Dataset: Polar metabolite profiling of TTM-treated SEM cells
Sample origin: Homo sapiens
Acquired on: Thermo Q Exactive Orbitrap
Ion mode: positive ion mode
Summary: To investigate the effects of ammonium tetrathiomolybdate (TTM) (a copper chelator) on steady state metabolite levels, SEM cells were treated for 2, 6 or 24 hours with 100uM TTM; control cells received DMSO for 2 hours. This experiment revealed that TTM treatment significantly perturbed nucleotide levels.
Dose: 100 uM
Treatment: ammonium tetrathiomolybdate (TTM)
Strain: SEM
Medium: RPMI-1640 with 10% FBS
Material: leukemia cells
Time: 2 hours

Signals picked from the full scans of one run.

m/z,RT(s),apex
359.061,648,1.1e5
294.119,649,6.6e5
264.108,649,6.0e5
213.040,649,3.8e5
440.141,649,3.7e5
490.120,649,1.5e5
332.109,649,1.4e5
241.034,649,1.4e5
185.045,650,4.7e5
134.118,650,1.9e5
320.061,650,1.4e5
103.131,650,1.3e5
393.103,650,1.0e5
249.061,651,8.3e5
312.093,651,7.8e5
265.104,651,5.1e5
192.051,651,4.3e5
386.130,651,1.7e5
153.019,651,1.5e5
118.050,651,1.4e5
197.045,651,1.4e5
282.082,652,9.9e5
348.071,652,9.7e5
295.066,652,9.2e5
351.033,652,6.7e5
141.019,652,6.6e5
160.061,652,6.4e5
231.050,652,6.3e5
234.061,652,5.7e5
398.073,652,5.6e5
416.083,652,3.7e5
231.062,652,3.6e5
372.093,652,3.3e5
300.093,652,3.2e5
381.114,652,2.8e5
433.110,652,2.6e5
454.121,652,2.5e5
285.072,652,2.1e5
265.056,652,1.9e5
706.371,652,1.9e5
345.093,652,1.9e5
567.064,652,1.9e5
125.024,652,1.8e5
195.029,652,1.5e5
203.067,652,1.5e5
510.147,652,1.5e5
271.043,652,1.4e5
198.096,652,1.3e5
86.060,652,1.2e5
261.061,652,1.1e5
274.056,653,8.6e5
228.051,653,8.6e5
219.050,653,8.4e5
336.093,653,7.8e5
305.048,653,6.0e5
250.056,653,4.8e5
461.142,653,4.8e5
300.072,653,4.1e5
351.104,653,3.7e5
356.119,653,3.6e5
426.126,653,3.4e5
358.078,653,3.1e5
238.056,653,2.7e5
337.125,653,2.6e5
203.056,653,2.5e5
201.040,653,1.8e5
139.039,653,1.8e5
295.086,653,1.8e5
171.029,653,1.6e5
254.067,653,1.6e5
347.109,653,1.5e5
384.094,653,1.5e5
240.051,653,1.5e5
417.115,653,1.4e5
326.088,653,1.4e5
294.055,653,1.3e5
464.141,653,1.2e5
279.072,654,4.8e5
420.115,654,4.0e5
260.038,654,3.0e5
259.045,654,2.2e5
155.034,654,2.0e5
470.152,654,1.7e5
112.040,654,1.5e5
737.996,654,1.4e5
435.126,654,1.1e5
422.037,656,9.4e5
319.064,656,9.2e5
276.072,656,7.4e5
366.104,656,7.1e5
177.051,656,6.5e5
348.093,656,5.8e5
337.172,656,5.7e5
378.104,656,5.6e5
334.078,656,5.5e5
330.083,656,5.5e5
408.115,656,5.4e5
388.088,656,5.0e5
171.041,656,4.9e5
360.093,656,4.6e5
291.083,656,4.6e5
406.099,656,4.3e5
376.088,656,3.8e5
438.126,656,3.8e5
424.110,656,3.6e5
617.950,656,3.6e5
357.094,656,3.5e5
589.046,656,3.5e5
167.034,656,3.3e5
436.110,656,3.1e5
450.125,656,2.9e5
333.094,656,2.6e5
312.072,656,2.5e5
430.099,656,2.3e5
466.121,656,2.2e5
328.067,656,2.2e5
301.067,656,2.1e5
317.049,656,2.1e5
220.046,656,1.8e5
444.114,656,1.6e5
414.104,656,1.6e5
426.993,656,1.6e5
508.131,656,1.5e5
354.083,656,1.5e5
132.102,656,1.2e5
306.083,657,8.3e5
252.072,657,8.1e5
291.130,657,5.6e5
354.104,657,5.3e5
304.067,657,4.5e5
231.012,657,4.1e5
394.099,657,3.7e5
384.115,657,3.6e5
226.056,657,3.3e5
342.104,657,2.8e5
339.104,657,2.6e5
402.104,657,2.5e5
442.065,657,2.4e5
432.114,657,2.3e5
392.083,657,2.1e5
335.039,657,1.9e5
387.104,657,1.9e5
438.066,657,1.8e5
243.062,657,1.8e5
298.056,657,1.8e5
267.072,657,1.6e5
456.137,657,1.6e5
458.094,657,1.4e5
352.067,657,1.4e5
296.132,657,1.4e5
154.050,657,1.3e5
297.072,657,1.3e5
181.061,657,1.2e5
492.136,657,1.2e5
313.144,657,1.1e5
204.051,658,2.9e5
328.088,658,2.7e5
256.046,658,2.2e5
349.076,658,1.8e5
172.117,658,1.8e5
496.131,658,1.6e5
369.102,658,1.5e5
476.105,658,1.4e5
156.030,658,1.4e5
440.105,658,1.2e5
289.055,659,5.7e5
292.067,659,3.6e5
299.038,659,3.2e5
344.110,659,3.0e5
428.083,659,1.9e5
141.066,659,1.7e5
303.048,660,2.8e5
260.197,660,1.9e5
377.120,660,1.3e5
289.067,660,1.3e5
227.103,660,1.1e5
518.115,661,9.6e4
340.028,661,9.3e4
396.115,663,5.1e5
277.067,663,3.7e5
447.126,663,2.7e5
706.228,663,2.1e5
364.067,663,1.8e5
372.114,663,1.6e5
744.085,663,1.5e5
416.119,663,1.3e5
307.078,663,1.2e5
237.051,663,1.1e5
414.126,664,2.4e5
490.120,664,1.6e5
366.140,664,1.1e5
134.045,665,1.6e5
374.072,666,2.0e5
205.082,666,1.4e5
286.056,667,3.6e5
255.062,667,3.5e5
188.056,667,2.4e5
283.057,667,2.3e5
247.057,667,2.0e5
379.088,667,1.9e5
